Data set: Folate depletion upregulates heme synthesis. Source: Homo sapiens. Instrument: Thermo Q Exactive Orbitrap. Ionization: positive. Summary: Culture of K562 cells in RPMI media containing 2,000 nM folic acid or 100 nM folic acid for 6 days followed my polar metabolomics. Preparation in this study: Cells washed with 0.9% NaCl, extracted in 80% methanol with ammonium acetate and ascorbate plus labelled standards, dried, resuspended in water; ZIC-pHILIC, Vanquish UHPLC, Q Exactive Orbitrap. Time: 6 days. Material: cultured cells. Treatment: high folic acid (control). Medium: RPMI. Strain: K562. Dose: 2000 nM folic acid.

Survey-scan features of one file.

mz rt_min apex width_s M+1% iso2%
86.097 5.46 4.2e7 11 6 -
139.119 5.46 4.1e6 17 - -
159.077 5.53 3.7e6 17 7 -
171.077 5.53 3.6e6 76 7 -
148.061 5.60 2.5e6 43 - -
158.045 5.60 2.3e6 17 6 -
204.123 5.64 2.8e6 15 10 -
184.024 5.67 1.0e7 28 8 -
186.076 5.71 2.6e6 19 7 -
162.076 5.74 7.6e6 19 - -
173.056 5.78 5.5e6 9 - -
277.103 5.78 2.1e6 32 11 -
86.097 5.82 4.6e7 17 5 -
259.093 5.82 4.5e6 32 11 -
132.102 5.85 1.0e8 17 6 -
139.119 5.85 3.5e6 17 - -
195.038 5.85 3.5e6 17 6 -
119.090 5.85 2.6e6 9 9 -
86.097 5.89 4.1e7 9 6 -
304.150 5.89 3.7e6 13 12 -
118.086 5.92 5.4e7 15 - -
173.056 6.14 9.0e6 15 7 -
231.098 6.14 7.8e6 54 10 1
188.071 6.18 1.6e7 20 11 -
205.097 6.18 1.1e7 20 13 -
133.032 6.18 7.9e6 20 5 4
253.080 6.18 2.6e6 22 11 -
150.059 6.21 2.6e7 20 5 5
104.053 6.21 1.9e6 20 8 -
203.103 6.25 3.4e7 17 9 1
185.056 6.29 2.2e6 26 8 -
124.087 6.32 2.8e6 26 - -
102.055 6.40 4.4e6 41 - -
159.077 6.47 6.9e6 15 7 -
141.066 6.50 7.4e6 15 7 -
271.093 6.58 4.1e7 11 12 1
374.108 6.58 2.6e7 11 16 3
130.050 6.58 1.1e7 9 5 -
242.114 6.58 5.5e6 9 12 -
201.087 6.58 4.2e6 13 11 -
